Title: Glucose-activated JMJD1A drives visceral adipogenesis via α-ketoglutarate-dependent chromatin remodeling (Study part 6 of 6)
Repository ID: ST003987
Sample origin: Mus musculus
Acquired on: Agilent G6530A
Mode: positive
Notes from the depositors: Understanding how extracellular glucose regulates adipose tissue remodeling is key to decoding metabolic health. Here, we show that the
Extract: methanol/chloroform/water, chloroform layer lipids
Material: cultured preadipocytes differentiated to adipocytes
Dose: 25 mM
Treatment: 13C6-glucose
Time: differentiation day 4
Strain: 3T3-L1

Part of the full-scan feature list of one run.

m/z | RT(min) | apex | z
883.792 | 17.07 | 3.8e2 | -
226.199 | 17.07 | 2.5e2 | -
116.106 | 17.08 | 9.0e2 | -
168.036 | 17.08 | 4.0e2 | -
114.111 | 17.09 | 5.1e2 | -
836.786 | 17.09 | 4.7e2 | 1
185.116 | 17.09 | 4.1e2 | -
237.177 | 17.09 | 3.8e2 | -
241.171 | 17.09 | 2.8e2 | -
252.187 | 17.10 | 7.2e2 | -
419.316 | 17.10 | 2.9e2 | -
561.522 | 17.11 | 3.7e2 | 1
112.079 | 17.11 | 3.1e2 | -
895.834 | 17.11 | 3.1e2 | -
141.111 | 17.11 | 2.8e2 | -
894.833 | 17.11 | 2.5e2 | -
563.538 | 17.12 | 6.2e2 | 1
261.149 | 17.12 | 5.1e2 | -
199.169 | 17.12 | 4.5e2 | -
241.210 | 17.12 | 2.7e2 | -
835.789 | 17.13 | 9.9e2 | -
109.074 | 17.13 | 3.6e2 | -
142.122 | 17.14 | 6.4e2 | -
365.360 | 17.14 | 6.2e2 | -
435.325 | 17.14 | 2.9e2 | -
115.077 | 17.14 | 2.5e2 | -
908.804 | 17.16 | 5.3e2 | 1
111.048 | 17.16 | 2.9e2 | -
188.128 | 17.17 | 4.9e2 | -
282.277 | 17.17 | 3.6e2 | -
413.266 | 17.17 | 2.8e2 | -
237.183 | 17.18 | 4.4e2 | -
300.254 | 17.18 | 3.0e2 | -
129.101 | 17.19 | 8.1e2 | -
928.828 | 17.19 | 4.4e2 | -
283.265 | 17.20 | 2.7e2 | -
219.175 | 17.21 | 4.0e2 | -
860.806 | 17.21 | 3.4e2 | -
861.805 | 17.21 | 3.2e2 | 1
690.617 | 17.21 | 2.9e2 | 1
